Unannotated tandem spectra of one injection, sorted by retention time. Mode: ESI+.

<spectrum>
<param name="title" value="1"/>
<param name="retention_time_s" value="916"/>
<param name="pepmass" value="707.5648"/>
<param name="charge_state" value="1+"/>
<mz_array>594.520 689.559 576.515 245.142 358.261 463.398 688.607 593.598 679.674 671.555</mz_array>
<intensity_array>1.00 0.29 0.14 0.13 0.10 0.09 0.06 0.06 0.04 0.03</intensity_array>
</spectrum>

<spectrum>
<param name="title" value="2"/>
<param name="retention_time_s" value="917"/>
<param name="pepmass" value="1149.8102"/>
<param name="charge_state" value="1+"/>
<mz_array>1131.899 1114.555 1085.984 1117.726 871.603 1063.754 1081.273 817.716 610.538 1091.940 331.071 1013.707 854.946 1090.943 867.670 425.246 1086.849 1105.941 866.675 762.517 1063.093 1121.800 637.641 1113.723 1015.605 893.707 1049.594 1074.107 596.461 810.510 887.610 870.234 906.946 1082.093 964.880 1009.940</mz_array>
<intensity_array>1.00 0.10 0.10 0.10 0.09 0.08 0.07 0.06 0.06 0.06 0.06 0.05 0.05 0.05 0.05 0.05 0.05 0.05 0.05 0.04 0.04 0.04 0.04 0.04 0.04 0.04 0.04 0.04 0.04 0.04 0.04 0.03 0.03 0.03 0.03 0.03</intensity_array>
</spectrum>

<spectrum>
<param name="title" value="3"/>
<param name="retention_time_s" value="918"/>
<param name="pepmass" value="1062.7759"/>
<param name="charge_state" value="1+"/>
<mz_array>627.457 609.441 1044.803 931.749 558.463 591.324 913.622</mz_array>
<intensity_array>1.00 0.40 0.36 0.07 0.05 0.04 0.03</intensity_array>
</spectrum>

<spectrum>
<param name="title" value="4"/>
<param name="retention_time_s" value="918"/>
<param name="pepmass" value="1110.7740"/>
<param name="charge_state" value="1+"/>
<mz_array>661.488 1092.825 643.520 1052.751 628.483 629.534 945.786 625.450 627.518 1074.902</mz_array>
<intensity_array>1.00 0.33 0.22 0.18 0.09 0.05 0.04 0.04 0.03 0.03</intensity_array>
</spectrum>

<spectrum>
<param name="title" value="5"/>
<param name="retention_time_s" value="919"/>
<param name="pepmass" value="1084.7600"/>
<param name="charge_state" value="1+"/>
<mz_array>661.436 1066.797 675.482 657.507 643.406 919.934 660.824 1040.787 625.435</mz_array>
<intensity_array>1.00 0.42 0.41 0.21 0.20 0.07 0.06 0.04 0.04</intensity_array>
</spectrum>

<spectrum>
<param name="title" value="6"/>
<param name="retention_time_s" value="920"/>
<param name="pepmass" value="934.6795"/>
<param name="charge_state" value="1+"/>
<mz_array>537.479 916.620 917.627 727.581 519.439 934.678 381.132 726.936 501.377</mz_array>
<intensity_array>1.00 0.18 0.11 0.10 0.08 0.07 0.04 0.04 0.03</intensity_array>
</spectrum>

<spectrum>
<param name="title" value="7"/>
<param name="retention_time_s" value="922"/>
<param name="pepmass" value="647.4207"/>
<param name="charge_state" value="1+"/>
<mz_array>591.434 535.342 629.563 479.297 423.222 628.607 536.351 579.466 379.328 605.727 480.285 630.575 611.585</mz_array>
<intensity_array>1.00 0.49 0.41 0.39 0.09 0.08 0.05 0.04 0.04 0.04 0.03 0.03 0.03</intensity_array>
</spectrum>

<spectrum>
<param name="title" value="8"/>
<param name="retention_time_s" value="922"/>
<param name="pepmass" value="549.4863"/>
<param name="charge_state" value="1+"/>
<mz_array>481.365 531.504 299.255 251.196 530.725 425.218 413.297 237.158 341.243 475.449 357.206 513.333 493.340 532.396 465.473 479.361 291.199 137.004 135.090 480.474 233.280 225.221</mz_array>
<intensity_array>1.00 0.49 0.25 0.19 0.13 0.12 0.11 0.11 0.10 0.08 0.08 0.08 0.07 0.06 0.05 0.05 0.04 0.04 0.04 0.04 0.04 0.03</intensity_array>
</spectrum>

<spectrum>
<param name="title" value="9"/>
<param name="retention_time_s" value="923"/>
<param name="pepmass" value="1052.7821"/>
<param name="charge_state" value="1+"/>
<mz_array>132.101 133.105 311.946 628.408 213.885 936.060 379.038 255.764</mz_array>
<intensity_array>1.00 0.16 0.09 0.08 0.08 0.08 0.08 0.08</intensity_array>
</spectrum>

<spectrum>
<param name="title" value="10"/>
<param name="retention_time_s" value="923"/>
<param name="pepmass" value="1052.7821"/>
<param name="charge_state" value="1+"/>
<mz_array>1052.796 628.483 1034.780 629.383 627.455 610.392 611.486 609.460 1016.669 1035.678 726.543 1034.024 921.079 725.559 630.414 988.964 983.626 939.977 592.470 1024.901 608.419 921.892 1017.435 839.552 968.508</mz_array>
<intensity_array>1.00 0.35 0.35 0.28 0.18 0.07 0.05 0.04 0.03 0.03 0.03 0.02 0.02 0.02 0.02 0.02 0.02 0.01 0.01 0.01 0.01 0.01 0.01 0.01 0.01</intensity_array>
</spectrum>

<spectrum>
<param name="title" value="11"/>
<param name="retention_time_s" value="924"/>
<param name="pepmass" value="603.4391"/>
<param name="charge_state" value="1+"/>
<mz_array>535.339 585.464 467.281 479.318 411.257 409.260 533.404 353.332 584.622</mz_array>
<intensity_array>1.00 0.25 0.10 0.09 0.08 0.07 0.04 0.04 0.03</intensity_array>
</spectrum>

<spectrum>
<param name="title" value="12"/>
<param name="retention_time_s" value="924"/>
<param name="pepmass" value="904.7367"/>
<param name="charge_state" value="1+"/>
<mz_array>886.704 904.743 887.669 626.405 868.637 625.279 872.614 594.359 828.759 869.519 836.505 610.290 593.369 627.461 846.666 844.624 846.012 860.763 609.365 859.645</mz_array>
<intensity_array>1.00 0.77 0.22 0.20 0.14 0.13 0.10 0.06 0.06 0.06 0.05 0.05 0.05 0.04 0.04 0.04 0.04 0.03 0.03 0.03</intensity_array>
</spectrum>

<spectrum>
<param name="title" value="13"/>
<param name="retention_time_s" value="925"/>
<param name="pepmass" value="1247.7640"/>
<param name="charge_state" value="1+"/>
<mz_array>1099.684 952.653 846.469 1229.787 839.570 733.532 692.524 556.317 1098.645 1161.471 1071.774 1211.807 861.407 698.460 1215.737 951.465</mz_array>
<intensity_array>1.00 0.81 0.41 0.26 0.20 0.14 0.09 0.09 0.07 0.06 0.05 0.05 0.04 0.04 0.04 0.04</intensity_array>
</spectrum>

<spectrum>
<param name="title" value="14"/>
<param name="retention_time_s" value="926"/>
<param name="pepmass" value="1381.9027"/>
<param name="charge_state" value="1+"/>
<mz_array>1363.944 1349.955 1345.837 1295.592 1103.615 1322.559 1365.009 1283.893 1317.743 952.763 1351.026 1366.093 950.478 802.771 1197.580 489.508 906.626 1346.906 1115.862 568.488 1225.782 546.326 1332.750 961.701 1296.269 1127.970 1001.808 797.863 1305.563 897.577 1280.471 1200.914 1313.684 1354.295 1366.954 783.441</mz_array>
<intensity_array>1.00 0.35 0.28 0.23 0.19 0.18 0.17 0.14 0.14 0.13 0.12 0.11 0.11 0.11 0.11 0.10 0.10 0.10 0.09 0.09 0.09 0.09 0.09 0.09 0.08 0.08 0.08 0.08 0.08 0.07 0.07 0.07 0.07 0.07 0.07 0.07</intensity_array>
</spectrum>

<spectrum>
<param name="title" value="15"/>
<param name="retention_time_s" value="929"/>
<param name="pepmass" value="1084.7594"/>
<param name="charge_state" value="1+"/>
<mz_array>661.394 643.370 1066.682 675.505 625.419 592.312 919.749 662.091 679.391</mz_array>
<intensity_array>1.00 0.42 0.20 0.06 0.05 0.04 0.04 0.04 0.03</intensity_array>
</spectrum>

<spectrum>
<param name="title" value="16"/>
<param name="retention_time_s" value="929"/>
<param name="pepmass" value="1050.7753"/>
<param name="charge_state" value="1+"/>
<mz_array>627.400 1032.929 609.461 1033.864 558.466 641.705</mz_array>
<intensity_array>1.00 0.34 0.26 0.05 0.04 0.03</intensity_array>
</spectrum>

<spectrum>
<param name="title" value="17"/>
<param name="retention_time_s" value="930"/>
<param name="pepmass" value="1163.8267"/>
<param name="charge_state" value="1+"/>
<mz_array>1145.899 1131.818 1128.016 1119.690 1146.934 909.856 821.386 641.680 642.389 1103.837 668.645 1025.694 908.685 752.988 1051.717 1095.919 766.609 889.506 1117.999 1072.682 836.717 1018.874 712.474 1050.505 1087.882 980.189 883.749 703.512</mz_array>
<intensity_array>1.00 0.14 0.09 0.07 0.07 0.06 0.06 0.06 0.05 0.05 0.05 0.05 0.05 0.04 0.04 0.04 0.04 0.04 0.04 0.03 0.03 0.03 0.03 0.03 0.03 0.03 0.03 0.03</intensity_array>
</spectrum>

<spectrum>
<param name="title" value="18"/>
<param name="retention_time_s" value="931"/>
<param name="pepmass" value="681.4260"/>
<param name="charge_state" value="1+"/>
<mz_array>513.239 569.301 537.275 591.359 535.296 625.364 647.421 593.338 639.566 481.212 645.628 381.383 457.177 495.268 439.203 479.233</mz_array>
<intensity_array>1.00 0.70 0.27 0.24 0.21 0.18 0.15 0.15 0.14 0.13 0.13 0.11 0.10 0.09 0.05 0.04</intensity_array>
</spectrum>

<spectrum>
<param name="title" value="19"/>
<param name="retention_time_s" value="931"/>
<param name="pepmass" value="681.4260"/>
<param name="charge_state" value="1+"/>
<mz_array>625.336 663.586 569.318 647.411 662.611 591.420 645.642</mz_array>
<intensity_array>1.00 0.17 0.15 0.12 0.05 0.03 0.03</intensity_array>
</spectrum>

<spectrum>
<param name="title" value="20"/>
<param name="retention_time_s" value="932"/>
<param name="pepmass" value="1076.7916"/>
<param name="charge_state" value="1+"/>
<mz_array>627.495 1058.875 609.479 1059.837 945.847 1040.932</mz_array>
<intensity_array>1.00 0.43 0.29 0.07 0.04 0.04</intensity_array>
</spectrum>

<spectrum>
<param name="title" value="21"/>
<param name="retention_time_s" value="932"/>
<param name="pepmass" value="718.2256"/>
<mz_array>669.085 699.616 431.075 683.093 700.600 447.098 429.088 430.103 681.665 357.023 445.116 653.174 373.067 371.078 667.977 446.134 355.012 356.052 521.099 372.114 280.928 297.028 663.678 298.984 685.503 674.599 562.559 649.524</mz_array>
<intensity_array>1.00 0.80 0.68 0.62 0.60 0.31 0.28 0.26 0.22 0.16 0.16 0.15 0.13 0.13 0.12 0.12 0.10 0.09 0.07 0.07 0.06 0.05 0.04 0.04 0.04 0.04 0.03 0.03</intensity_array>
</spectrum>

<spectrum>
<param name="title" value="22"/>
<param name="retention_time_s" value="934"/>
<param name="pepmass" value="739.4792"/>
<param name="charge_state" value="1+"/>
<mz_array>721.622 720.677 681.706 693.543 703.612 707.609 694.586 427.376 706.700 702.685 722.625 395.351 445.491 680.600 671.534 411.423 711.648</mz_array>
<intensity_array>1.00 0.51 0.39 0.20 0.19 0.18 0.16 0.07 0.06 0.06 0.05 0.05 0.04 0.04 0.04 0.03 0.03</intensity_array>
</spectrum>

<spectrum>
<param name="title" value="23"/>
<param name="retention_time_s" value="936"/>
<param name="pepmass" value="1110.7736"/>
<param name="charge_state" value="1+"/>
<mz_array>661.441 643.426 1092.843 675.455 592.404 625.402 945.852</mz_array>
<intensity_array>1.00 0.43 0.25 0.08 0.05 0.04 0.04</intensity_array>
</spectrum>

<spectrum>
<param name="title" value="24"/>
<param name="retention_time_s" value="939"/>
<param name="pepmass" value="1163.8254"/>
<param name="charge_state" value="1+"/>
<mz_array>1163.841 1145.823 1128.023 1103.641 1094.702 1102.939 531.758 989.768 669.915 1132.259 1115.880 963.635 1146.803 909.645 1096.819 653.670 883.771 914.724 1095.777 1074.020 849.726 1134.787 1129.266 620.355 1069.883 841.181 548.484 517.248 1019.920 485.517 610.526 734.490 906.037 727.659 427.481 1115.029</mz_array>
<intensity_array>1.00 0.66 0.10 0.10 0.08 0.08 0.07 0.07 0.07 0.07 0.06 0.06 0.06 0.06 0.06 0.05 0.05 0.05 0.05 0.05 0.04 0.04 0.04 0.04 0.04 0.04 0.03 0.03 0.03 0.03 0.03 0.03 0.03 0.03 0.03 0.02</intensity_array>
</spectrum>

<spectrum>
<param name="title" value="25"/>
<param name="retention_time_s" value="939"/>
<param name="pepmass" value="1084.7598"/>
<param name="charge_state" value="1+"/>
<mz_array>661.419 643.408 1066.793 1084.753 592.352 647.445 625.491 919.731 679.525</mz_array>
<intensity_array>1.00 0.44 0.25 0.22 0.07 0.04 0.04 0.04 0.03</intensity_array>
</spectrum>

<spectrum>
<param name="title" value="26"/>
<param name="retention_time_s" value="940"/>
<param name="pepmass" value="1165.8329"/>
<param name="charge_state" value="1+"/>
<mz_array>1147.833 1133.790 1148.970 1107.891 1129.811 691.484 1121.301 887.697 886.000 1122.004 756.612 1138.349 1119.966 755.457 1131.934 929.597 473.456 1089.829 538.449 737.475 945.411 684.901 1122.932 969.940 657.553</mz_array>
<intensity_array>1.00 0.23 0.13 0.12 0.11 0.08 0.08 0.07 0.06 0.06 0.05 0.05 0.05 0.05 0.04 0.04 0.04 0.04 0.04 0.04 0.04 0.03 0.03 0.03 0.03</intensity_array>
</spectrum>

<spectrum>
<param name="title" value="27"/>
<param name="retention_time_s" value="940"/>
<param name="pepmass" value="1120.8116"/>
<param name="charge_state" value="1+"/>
<mz_array>1103.870 1063.801 974.810 1086.001 956.792 1104.686 1089.901 1061.961 838.577 1052.866 1093.846 628.537 684.628 640.448 931.821 627.362 839.831 1053.760 709.625 957.799 995.930 861.605 1077.878 639.544 693.586 928.814 815.796 1009.707 1093.028 1015.773 1067.682 1050.020 795.635 842.163</mz_array>
<intensity_array>1.00 0.76 0.17 0.14 0.13 0.11 0.11 0.08 0.07 0.06 0.06 0.06 0.06 0.06 0.05 0.05 0.05 0.05 0.05 0.05 0.05 0.04 0.04 0.04 0.04 0.04 0.04 0.04 0.04 0.04 0.04 0.04 0.03 0.03</intensity_array>
</spectrum>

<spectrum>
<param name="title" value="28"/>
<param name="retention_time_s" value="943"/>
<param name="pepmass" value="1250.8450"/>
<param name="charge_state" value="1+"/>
<mz_array>1232.838 1164.829 837.544 1214.855 1233.839 1206.969 1218.885 1182.707 1078.326 888.671 994.728 790.841 954.699 947.711 1113.310 1216.789 315.136 1143.229 966.830 839.126 885.554 950.325 636.507 822.426 956.349 748.749 654.501 821.626 702.278 964.910 1235.628 390.138 933.789 1175.017 1016.505 1144.031</mz_array>
<intensity_array>1.00 0.20 0.19 0.19 0.15 0.14 0.13 0.10 0.08 0.08 0.08 0.08 0.07 0.07 0.07 0.07 0.06 0.06 0.06 0.06 0.05 0.05 0.05 0.05 0.05 0.05 0.04 0.04 0.04 0.04 0.04 0.04 0.04 0.04 0.04 0.04</intensity_array>
</spectrum>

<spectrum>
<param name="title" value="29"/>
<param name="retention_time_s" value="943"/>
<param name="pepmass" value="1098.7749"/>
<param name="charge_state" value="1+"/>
<mz_array>661.431 1080.920 689.454 643.512 671.503 985.766 675.480 1054.887 1081.911 804.497 1062.889 309.262</mz_array>
<intensity_array>1.00 0.38 0.29 0.16 0.10 0.08 0.08 0.05 0.05 0.04 0.04 0.03</intensity_array>
</spectrum>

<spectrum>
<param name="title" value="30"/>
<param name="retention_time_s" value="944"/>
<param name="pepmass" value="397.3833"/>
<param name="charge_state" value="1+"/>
<mz_array>379.352 243.146 257.169 261.196 315.228 161.081 287.190 135.064 203.092 189.202 299.212 301.215 229.126 147.058 285.193 175.081 361.309 215.107 149.068 275.243 217.128 271.130 247.173 163.062 341.225 109.100 313.255 233.169 273.257 327.314 378.740 380.315 177.099 95.127 165.107</mz_array>
<intensity_array>1.00 0.28 0.23 0.20 0.19 0.16 0.15 0.15 0.14 0.14 0.12 0.12 0.11 0.10 0.10 0.10 0.10 0.09 0.08 0.08 0.08 0.07 0.06 0.05 0.05 0.05 0.04 0.04 0.04 0.04 0.04 0.03 0.03 0.03 0.03</intensity_array>
</spectrum>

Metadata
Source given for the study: soil microbial community
MS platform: LTQ Orbitrap Velos Pro
Treatment: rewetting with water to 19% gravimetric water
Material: arid grassland soil
Time: 30 min after wet-up
Method: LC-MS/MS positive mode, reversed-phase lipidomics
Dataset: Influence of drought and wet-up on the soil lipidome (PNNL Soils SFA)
